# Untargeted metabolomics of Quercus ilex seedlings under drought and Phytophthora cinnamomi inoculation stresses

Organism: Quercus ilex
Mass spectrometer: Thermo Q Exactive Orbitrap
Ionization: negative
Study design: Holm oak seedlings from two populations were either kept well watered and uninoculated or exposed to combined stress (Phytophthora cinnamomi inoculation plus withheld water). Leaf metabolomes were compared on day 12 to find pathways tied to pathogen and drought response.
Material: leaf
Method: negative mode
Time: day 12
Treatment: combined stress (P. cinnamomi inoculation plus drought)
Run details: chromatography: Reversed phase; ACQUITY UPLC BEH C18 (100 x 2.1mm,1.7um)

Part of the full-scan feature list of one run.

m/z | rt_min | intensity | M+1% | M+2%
459.202 | 8.89 | 1.1e6 | 30 | -
102.957 | 8.90 | 1.2e6 | - | -
110.976 | 8.90 | 5.7e6 | - | -
101.934 | 8.90 | 3.9e6 | - | -
426.967 | 8.90 | 1.0e6 | - | -
99.926 | 8.91 | 1.1e6 | - | -
101.934 | 8.95 | 3.5e6 | - | -
389.291 | 8.97 | 6.2e6 | 22 | -
335.223 | 8.97 | 1.7e6 | 21 | -
102.957 | 8.97 | 1.4e6 | - | -
841.459 | 8.98 | 2.5e6 | 50 | 15
269.122 | 8.98 | 1.9e6 | - | -
412.966 | 8.99 | 2.0e6 | 9 | -
91.004 | 8.99 | 4.5e6 | 2 | -
101.934 | 8.99 | 3.8e6 | - | -
331.249 | 8.99 | 1.2e6 | 15 | -
101.934 | 9.01 | 3.5e6 | - | -
102.957 | 9.01 | 1.3e6 | - | -
113.024 | 9.01 | 1.1e6 | - | -
112.982 | 9.02 | 3.7e6 | - | -
91.004 | 9.05 | 4.9e6 | - | -
841.459 | 9.06 | 2.1e6 | 46 | 14
110.976 | 9.07 | 5.4e6 | - | -
112.982 | 9.07 | 3.6e6 | - | -
114.990 | 9.07 | 2.2e6 | - | -
208.098 | 9.07 | 1.6e6 | 12 | -
153.019 | 9.07 | 1.4e6 | - | -
113.556 | 9.07 | 8.4e5 | - | -
561.292 | 9.08 | 2.9e6 | 29 | 7
112.990 | 9.08 | 3.2e6 | - | -
530.271 | 9.08 | 9.0e5 | 27 | -
627.263 | 9.08 | 8.9e5 | 35 | -
559.276 | 9.09 | 4.9e6 | 29 | -
446.268 | 9.09 | 1.5e6 | 29 | -
91.004 | 9.09 | 4.4e6 | 3 | -
384.267 | 9.09 | 8.0e5 | 29 | 33
197.963 | 9.10 | 1.3e6 | - | -
677.390 | 9.10 | 9.4e5 | 34 | -
313.238 | 9.11 | 8.9e5 | 18 | -
113.556 | 9.11 | 8.5e5 | - | -
112.419 | 9.12 | 8.4e5 | - | -
679.406 | 9.12 | 5.4e6 | 42 | 10
269.122 | 9.12 | 2.9e6 | 17 | 4
99.926 | 9.12 | 1.0e6 | - | -
112.419 | 9.12 | 8.3e5 | - | -
280.898 | 9.12 | 8.2e5 | - | -
747.393 | 9.13 | 4.0e6 | 41 | 12
765.352 | 9.13 | 1.2e6 | 55 | 15
493.244 | 9.14 | 1.0e6 | 27 | -
339.254 | 9.14 | 1.1e6 | 27 | -
89.024 | 9.16 | 1.3e6 | - | -
349.215 | 9.16 | 5.4e6 | 19 | 30
417.202 | 9.16 | 9.5e5 | 24 | 29
309.207 | 9.17 | 1.1e6 | 24 | -
91.004 | 9.17 | 3.8e6 | - | -
99.926 | 9.17 | 1.1e6 | - | -
101.934 | 9.18 | 3.7e6 | - | -
144.923 | 9.19 | 3.3e6 | - | -
91.004 | 9.19 | 4.4e6 | - | -
253.083 | 9.19 | 1.0e6 | 15 | -
112.982 | 9.20 | 3.7e6 | - | -
101.934 | 9.23 | 3.5e6 | - | -
561.291 | 9.23 | 4.5e6 | 34 | 7
629.279 | 9.23 | 9.4e5 | 31 | -
239.067 | 9.24 | 1.4e6 | 14 | -
575.307 | 9.24 | 1.4e6 | 30 | -
233.155 | 9.27 | 2.4e6 | 15 | -
101.934 | 9.27 | 3.8e6 | - | -
99.926 | 9.28 | 1.1e6 | - | -
269.131 | 9.30 | 4.5e6 | 16 | -
341.269 | 9.30 | 2.4e6 | 21 | -
112.982 | 9.31 | 3.5e6 | - | -
101.934 | 9.32 | 4.1e6 | - | -
697.417 | 9.33 | 9.2e5 | 48 | -
257.212 | 9.33 | 1.6e6 | 18 | -
91.004 | 9.34 | 4.1e6 | - | -
387.286 | 9.35 | 2.1e6 | 21 | -
99.926 | 9.35 | 1.1e6 | - | -
679.406 | 9.37 | 1.2e6 | 46 | 13
533.348 | 9.38 | 1.4e6 | 37 | 8
487.343 | 9.38 | 1.2e6 | 35 | -
114.990 | 9.39 | 2.1e6 | - | -
99.926 | 9.40 | 1.1e6 | - | -
283.137 | 9.41 | 1.8e6 | 12 | -
112.982 | 9.42 | 3.7e6 | - | -
248.080 | 9.42 | 1.0e6 | - | -
91.004 | 9.42 | 4.4e6 | 3 | -
112.982 | 9.42 | 3.6e6 | - | -
99.926 | 9.44 | 1.1e6 | - | -
101.934 | 9.45 | 3.8e6 | - | -
112.991 | 9.46 | 1.1e6 | - | -
101.934 | 9.47 | 3.9e6 | - | -
413.254 | 9.47 | 1.4e6 | 19 | -
184.916 | 9.49 | 1.2e6 | - | -
277.144 | 9.49 | 8.2e5 | - | -
99.926 | 9.51 | 1.2e6 | - | -
89.024 | 9.51 | 1.3e6 | - | -
102.957 | 9.52 | 1.6e6 | - | -
112.982 | 9.53 | 3.7e6 | - | -
91.004 | 9.54 | 4.5e6 | - | -
99.926 | 9.56 | 1.1e6 | - | -
78.959 | 9.56 | 2.1e6 | - | -
91.004 | 9.57 | 4.3e6 | 3 | -
112.982 | 9.58 | 3.8e6 | - | -
113.557 | 9.58 | 7.8e5 | - | -
112.982 | 9.60 | 4.7e6 | - | -
422.327 | 9.61 | 3.9e6 | 30 | 5
313.238 | 9.61 | 2.0e6 | 26 | -
112.418 | 9.62 | 7.8e5 | - | -
112.990 | 9.62 | 3.5e6 | - | -
221.155 | 9.62 | 2.4e6 | 17 | -
114.990 | 9.63 | 2.2e6 | 4 | -
315.254 | 9.65 | 7.8e5 | - | -
91.004 | 9.70 | 4.1e6 | - | -
112.982 | 9.70 | 3.5e6 | - | -
429.187 | 9.71 | 1.3e6 | 23 | -
361.199 | 9.71 | 3.5e6 | 20 | -
91.004 | 9.72 | 4.2e6 | - | -
101.934 | 9.73 | 3.9e6 | - | -
112.982 | 9.74 | 3.4e6 | - | -
471.348 | 9.74 | 8.9e5 | 31 | -
102.957 | 9.77 | 1.5e6 | - | -
250.145 | 9.79 | 6.4e6 | 15 | -
91.004 | 9.79 | 4.4e6 | - | -
101.934 | 9.79 | 4.2e6 | - | -
99.926 | 9.79 | 1.3e6 | - | -
112.982 | 9.80 | 4.4e6 | - | -
98.939 | 9.81 | 1.3e6 | - | -
365.140 | 9.81 | 1.2e6 | 22 | -
102.957 | 9.84 | 1.4e6 | - | -
112.982 | 9.85 | 3.7e6 | - | -
198.932 | 9.86 | 9.2e5 | - | -
101.934 | 9.88 | 4.0e6 | - | -
91.004 | 9.90 | 3.8e6 | - | -
99.926 | 9.91 | 1.1e6 | - | -
112.982 | 9.92 | 3.6e6 | - | -
112.982 | 9.92 | 4.1e6 | - | -
101.934 | 9.93 | 4.0e6 | - | -
295.228 | 9.93 | 3.2e6 | 22 | -
78.959 | 9.94 | 2.0e6 | - | -
265.148 | 9.94 | 1.6e6 | 14 | -
102.957 | 9.94 | 1.5e6 | - | -
112.982 | 9.96 | 3.7e6 | - | -
492.354 | 9.97 | 8.5e5 | 28 | -
112.419 | 9.99 | 7.7e5 | - | -
91.004 | 10.00 | 4.0e6 | 4 | -
212.911 | 10.00 | 2.2e6 | - | -
152.978 | 10.00 | 8.6e5 | - | -
166.994 | 10.01 | 6.3e6 | 3 | -
154.974 | 10.01 | 3.9e6 | - | -
857.340 | 10.01 | 3.2e6 | 47 | 14
773.337 | 10.01 | 1.7e6 | 38 | 11
80.155 | 10.01 | 1.1e6 | - | -
925.327 | 10.01 | 1.1e6 | 34 | -
711.336 | 10.01 | 9.7e5 | 38 | 33
80.153 | 10.01 | 8.6e5 | - | -
280.898 | 10.01 | 7.7e5 | - | -
293.049 | 10.01 | 1.3e6 | 13 | -
675.358 | 10.01 | 1.1e6 | 32 | -
311.223 | 10.02 | 2.2e6 | 19 | -
102.957 | 10.02 | 1.0e6 | - | -
91.004 | 10.04 | 4.0e6 | - | -
241.072 | 10.04 | 7.8e5 | - | -
313.164 | 10.04 | 7.7e5 | 20 | -
113.557 | 10.05 | 8.0e5 | - | -
101.934 | 10.06 | 4.2e6 | - | -
102.957 | 10.06 | 1.3e6 | - | -
99.926 | 10.06 | 1.2e6 | - | -
469.110 | 10.06 | 9.1e5 | - | -
333.135 | 10.07 | 5.7e6 | 13 | 5
401.122 | 10.07 | 2.0e6 | 16 | -
112.419 | 10.07 | 1.0e6 | - | -
113.556 | 10.07 | 9.3e5 | - | -
101.934 | 10.07 | 4.1e6 | - | -
98.939 | 10.07 | 1.3e6 | - | -
112.982 | 10.08 | 3.6e6 | - | -
298.156 | 10.08 | 1.2e6 | - | -
613.280 | 10.08 | 1.2e6 | 62 | 16
99.926 | 10.08 | 1.2e6 | - | -
419.301 | 10.08 | 8.4e5 | 24 | -
101.934 | 10.09 | 4.3e6 | - | -
562.315 | 10.09 | 5.5e6 | 33 | 6
630.302 | 10.09 | 8.6e5 | 34 | -
114.990 | 10.10 | 2.2e6 | - | -
857.340 | 10.10 | 3.1e6 | 40 | 13
773.337 | 10.10 | 1.7e6 | 34 | 10
80.155 | 10.10 | 1.1e6 | - | -
527.286 | 10.10 | 9.4e5 | 30 | -
711.336 | 10.10 | 9.0e5 | 39 | 41
80.153 | 10.10 | 8.6e5 | - | -
91.004 | 10.11 | 3.7e6 | - | -
474.262 | 10.11 | 3.3e6 | 25 | 5
925.328 | 10.11 | 9.1e5 | 48 | -
297.153 | 10.11 | 6.4e6 | - | -
365.231 | 10.12 | 3.2e6 | 21 | -
266.919 | 10.12 | 2.6e6 | - | -
517.353 | 10.12 | 1.6e6 | 36 | -
433.218 | 10.12 | 1.2e6 | 30 | -
471.348 | 10.12 | 4.1e6 | 33 | 5
539.335 | 10.12 | 1.7e6 | 31 | -
